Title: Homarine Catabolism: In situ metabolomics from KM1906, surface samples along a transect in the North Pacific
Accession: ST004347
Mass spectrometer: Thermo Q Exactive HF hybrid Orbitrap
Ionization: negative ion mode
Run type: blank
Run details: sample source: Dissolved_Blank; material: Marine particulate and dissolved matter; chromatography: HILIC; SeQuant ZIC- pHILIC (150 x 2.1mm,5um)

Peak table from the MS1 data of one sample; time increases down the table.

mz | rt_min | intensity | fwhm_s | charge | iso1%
380.906 | 15.73 | 1.0e5 | 12 | - | -
177.078 | 15.73 | 8.3e4 | 37 | - | -
184.063 | 15.73 | 6.3e4 | 9 | - | -
187.062 | 15.73 | 6.1e4 | 7 | - | -
159.011 | 15.73 | 4.5e4 | 10 | - | -
157.086 | 15.75 | 6.2e4 | 25 | - | -
227.053 | 15.76 | 6.5e4 | 9 | - | -
276.932 | 15.78 | 2.1e5 | 132 | - | -
136.051 | 15.78 | 1.7e5 | 19 | - | -
220.936 | 15.78 | 1.5e5 | 99 | - | -
164.983 | 15.80 | 1.1e5 | 8 | - | -
440.873 | 15.80 | 8.0e4 | 31 | - | -
111.019 | 15.80 | 7.3e4 | 16 | - | -
146.097 | 15.80 | 5.1e4 | 18 | - | -
212.235 | 15.81 | 1.7e5 | 16 | - | -
215.082 | 15.81 | 5.0e4 | 8 | - | -
172.007 | 15.83 | 3.9e4 | 6 | - | -
275.936 | 15.84 | 7.3e4 | 18 | - | -
78.966 | 15.84 | 5.6e4 | 16 | - | -
338.896 | 15.86 | 4.5e4 | 11 | - | -
200.986 | 15.88 | 5.3e4 | 6 | - | -
299.913 | 15.89 | 6.7e4 | 27 | - | -
158.016 | 15.89 | 6.1e4 | 8 | - | -
396.866 | 15.89 | 5.5e4 | 18 | - | -
125.035 | 15.91 | 6.2e4 | 15 | - | -
302.929 | 15.91 | 6.1e4 | 45 | - | -
420.855 | 15.91 | 5.3e4 | 16 | - | -
63.961 | 15.91 | 5.0e4 | 21 | - | -
97.040 | 15.92 | 9.9e4 | 30 | - | -
242.961 | 15.92 | 7.4e4 | 53 | - | -
206.163 | 15.92 | 4.4e4 | 13 | - | -
123.055 | 15.94 | 1.6e5 | 15 | - | -
161.046 | 15.94 | 7.0e4 | 13 | - | -
149.046 | 15.94 | 6.6e4 | 14 | - | -
113.035 | 15.94 | 5.0e4 | 8 | - | -
514.837 | 15.94 | 3.5e4 | 7 | - | -
74.992 | 15.95 | 5.4e4 | 7 | - | -
91.980 | 15.95 | 3.8e4 | 6 | - | -
259.921 | 15.97 | 9.3e4 | 113 | - | -
436.858 | 15.97 | 8.9e4 | 9 | - | -
108.019 | 15.97 | 7.1e4 | 19 | - | -
93.017 | 15.97 | 4.9e4 | 6 | - | -
122.035 | 15.98 | 1.7e5 | 10 | - | -
90.009 | 16.00 | 7.6e4 | 14 | - | -
121.040 | 16.00 | 7.0e4 | 16 | - | -
257.925 | 16.02 | 1.1e5 | 147 | - | -
99.925 | 16.02 | 6.6e4 | 42 | - | -
440.873 | 16.02 | 6.2e4 | 7 | - | -
148.051 | 16.03 | 2.1e5 | 10 | - | -
61.001 | 16.03 | 2.1e5 | 5 | - | -
131.035 | 16.03 | 1.5e5 | 10 | - | -
65.997 | 16.03 | 9.4e4 | 9 | - | -
99.019 | 16.03 | 8.0e4 | 11 | - | -
114.019 | 16.03 | 6.7e4 | 13 | - | -
198.078 | 16.03 | 6.6e4 | 7 | - | -
187.062 | 16.03 | 6.3e4 | 11 | - | -
360.889 | 16.03 | 4.1e4 | 8 | - | -
158.016 | 16.06 | 4.3e4 | 10 | - | -
117.928 | 16.08 | 2.4e5 | 64 | - | -
184.967 | 16.08 | 6.3e4 | 35 | - | -
77.968 | 16.11 | 6.3e4 | 22 | - | -
61.009 | 16.13 | 1.1e5 | 62 | - | -
123.760 | 16.13 | 3.6e4 | 14 | - | -
197.957 | 16.14 | 8.7e4 | 58 | - | -
78.966 | 16.14 | 4.8e4 | 11 | - | -
198.078 | 16.14 | 4.5e4 | 9 | - | -
74.991 | 16.14 | 4.2e4 | 11 | - | -
135.044 | 16.14 | 4.0e4 | 7 | - | -
61.998 | 16.16 | 2.1e5 | 26 | - | -
146.097 | 16.16 | 3.9e4 | 9 | - | -
99.044 | 16.19 | 6.7e4 | 6 | - | -
235.121 | 16.19 | 5.9e4 | 20 | - | -
92.024 | 16.21 | 2.3e5 | 9 | - | -
440.873 | 16.21 | 8.2e4 | 5 | - | -
162.067 | 16.21 | 7.0e4 | 13 | - | -
100.003 | 16.21 | 3.6e4 | 9 | - | -
275.936 | 16.24 | 6.0e4 | 23 | - | -
260.929 | 16.24 | 5.2e4 | 6 | - | -
480.865 | 16.24 | 4.9e4 | 14 | - | -
72.992 | 16.24 | 4.7e4 | 5 | - | -
82.029 | 16.25 | 1.6e5 | 12 | - | -
146.024 | 16.25 | 4.7e4 | 19 | - | -
90.009 | 16.27 | 5.7e4 | 8 | - | -
113.035 | 16.27 | 3.3e4 | 8 | - | -
219.940 | 16.28 | 5.2e4 | 15 | - | -
165.019 | 16.30 | 8.6e4 | 24 | - | -
212.240 | 16.32 | 1.9e5 | 10 | - | -
61.970 | 16.32 | 7.7e4 | 17 | - | -
157.011 | 16.32 | 7.6e4 | 17 | - | -
96.008 | 16.32 | 6.2e4 | 9 | - | -
62.970 | 16.32 | 6.1e4 | 11 | - | -
115.003 | 16.32 | 5.3e4 | 11 | - | -
74.992 | 16.32 | 5.0e4 | 6 | - | -
155.909 | 16.32 | 4.4e4 | 8 | - | -
212.235 | 16.33 | 1.8e5 | 22 | - | -
209.009 | 16.33 | 1.4e5 | 9 | - | -
212.134 | 16.33 | 8.6e4 | 11 | - | -
379.909 | 16.33 | 5.9e4 | 9 | - | -
518.850 | 16.33 | 5.4e4 | 6 | - | -
360.889 | 16.33 | 5.0e4 | 12 | - | -
299.914 | 16.35 | 6.2e4 | 27 | - | -
156.954 | 16.35 | 5.1e4 | 8 | - | -
158.016 | 16.35 | 4.8e4 | 7 | - | -
99.044 | 16.35 | 4.3e4 | 9 | - | -
135.044 | 16.38 | 3.7e4 | 10 | - | -
183.102 | 16.39 | 4.7e4 | 11 | - | -
420.855 | 16.43 | 5.5e4 | 13 | - | -
319.899 | 16.43 | 4.5e4 | 10 | - | -
184.967 | 16.44 | 6.4e4 | 9 | - | -
93.018 | 16.44 | 6.1e4 | 4 | - | -
87.019 | 16.44 | 5.4e4 | 5 | - | -
61.009 | 16.46 | 1.3e5 | 6 | - | -
114.933 | 16.46 | 1.2e5 | 17 | - | -
111.019 | 16.46 | 6.2e4 | 8 | - | -
200.986 | 16.46 | 5.7e4 | 13 | - | -
159.011 | 16.46 | 4.9e4 | 18 | - | -
78.966 | 16.46 | 4.9e4 | 8 | - | -
260.929 | 16.46 | 4.7e4 | 8 | - | -
146.097 | 16.46 | 4.5e4 | 17 | - | -
120.030 | 16.47 | 4.9e4 | 7 | - | -
74.993 | 16.47 | 4.3e4 | 6 | - | -
123.827 | 16.47 | 4.0e4 | 20 | - | -
155.946 | 16.50 | 4.5e4 | 11 | - | -
170.027 | 16.52 | 5.6e4 | 13 | - | -
212.131 | 16.54 | 1.0e5 | 23 | - | -
61.036 | 16.54 | 9.5e4 | 25 | - | -
143.071 | 16.54 | 6.7e4 | 80 | - | -
360.889 | 16.54 | 5.0e4 | 13 | - | -
131.035 | 16.55 | 2.6e5 | 7 | - | -
130.040 | 16.55 | 1.5e5 | 15 | - | -
116.024 | 16.55 | 7.5e4 | 10 | - | -
119.024 | 16.55 | 6.3e4 | 16 | - | -
283.630 | 16.55 | 6.1e4 | 26 | - | -
123.803 | 16.55 | 4.0e4 | 14 | - | -
120.056 | 16.57 | 1.6e5 | 8 | - | -
122.035 | 16.57 | 1.6e5 | 25 | - | -
107.043 | 16.57 | 1.4e5 | 14 | - | -
78.958 | 16.57 | 6.3e4 | 45 | - | -
61.037 | 16.57 | 6.1e4 | 9 | - | -
198.078 | 16.57 | 5.3e4 | 6 | - | -
115.003 | 16.57 | 5.2e4 | 15 | - | -
157.086 | 16.57 | 4.6e4 | 39 | - | -
95.975 | 16.57 | 4.5e4 | 19 | - | -
67.029 | 16.58 | 6.2e4 | 12 | - | -
113.060 | 16.58 | 5.7e4 | 19 | - | -
172.007 | 16.58 | 5.5e4 | 7 | - | -
141.000 | 16.60 | 2.6e5 | 85 | - | -
129.030 | 16.60 | 4.6e4 | 27 | - | -
146.024 | 16.60 | 3.9e4 | 9 | - | -
320.896 | 16.61 | 1.7e5 | 175 | - | -
117.018 | 16.61 | 7.6e4 | 10 | - | -
99.044 | 16.63 | 5.3e4 | 7 | - | -
113.023 | 16.63 | 4.9e4 | 14 | - | -
256.237 | 16.66 | 7.2e4 | 76 | - | -
165.019 | 16.66 | 6.0e4 | 41 | - | -
335.902 | 16.68 | 1.1e5 | 121 | - | -
173.046 | 16.68 | 6.2e4 | 15 | - | -
96.056 | 16.68 | 5.9e4 | 13 | - | -
61.009 | 16.69 | 1.1e5 | 24 | - | -
357.884 | 16.69 | 6.1e4 | 23 | - | -
480.864 | 16.69 | 3.4e4 | 8 | - | -
440.873 | 16.71 | 4.1e4 | 6 | - | -
112.998 | 16.72 | 5.6e4 | 16 | - | -
219.940 | 16.72 | 4.7e4 | 11 | - | -
118.941 | 16.72 | 4.2e4 | 8 | - | -
157.011 | 16.74 | 1.1e5 | 26 | - | -
78.966 | 16.74 | 7.1e4 | 30 | - | -
283.630 | 16.74 | 6.0e4 | 20 | - | -
77.968 | 16.74 | 5.9e4 | 18 | - | -
100.039 | 16.77 | 7.4e4 | 37 | - | -
112.936 | 16.77 | 6.3e4 | 17 | - | -
123.801 | 16.77 | 3.4e4 | 8 | - | -
414.876 | 16.80 | 7.4e4 | 55 | - | -
237.124 | 16.80 | 6.2e4 | 24 | - | -
200.986 | 16.80 | 5.9e4 | 13 | - | -
166.050 | 16.80 | 5.5e4 | 8 | - | -
338.896 | 16.82 | 4.3e4 | 4 | - | -
141.055 | 16.83 | 5.0e4 | 4 | - | -
211.913 | 16.85 | 2.4e5 | 8 | - | -
458.840 | 16.85 | 7.8e4 | 78 | - | -
337.899 | 16.85 | 6.9e4 | 17 | - | -
228.050 | 16.85 | 4.7e4 | 7 | - | -
376.891 | 16.85 | 4.4e4 | 6 | - | -
275.936 | 16.87 | 5.5e4 | 23 | - | -
130.040 | 16.90 | 2.6e5 | 10 | - | -
159.067 | 16.90 | 2.4e5 | 10 | - | -
122.035 | 16.90 | 2.4e5 | 6 | - | -
190.073 | 16.90 | 9.9e4 | 10 | - | -
119.024 | 16.90 | 9.2e4 | 18 | - | -
89.013 | 16.90 | 8.9e4 | 3 | - | -
152.046 | 16.90 | 8.5e4 | 15 | - | -
156.056 | 16.90 | 8.2e4 | 8 | - | -
184.063 | 16.90 | 5.5e4 | 11 | - | -
120.019 | 16.90 | 5.4e4 | 10 | - | -
183.067 | 16.90 | 5.3e4 | 11 | - | -
165.040 | 16.90 | 4.9e4 | 28 | - | -
380.906 | 16.90 | 4.5e4 | 19 | - | -
212.240 | 16.91 | 1.4e5 | 15 | - | -
173.083 | 16.91 | 8.1e4 | 5 | - | -
164.046 | 16.91 | 7.9e4 | 42 | - | -
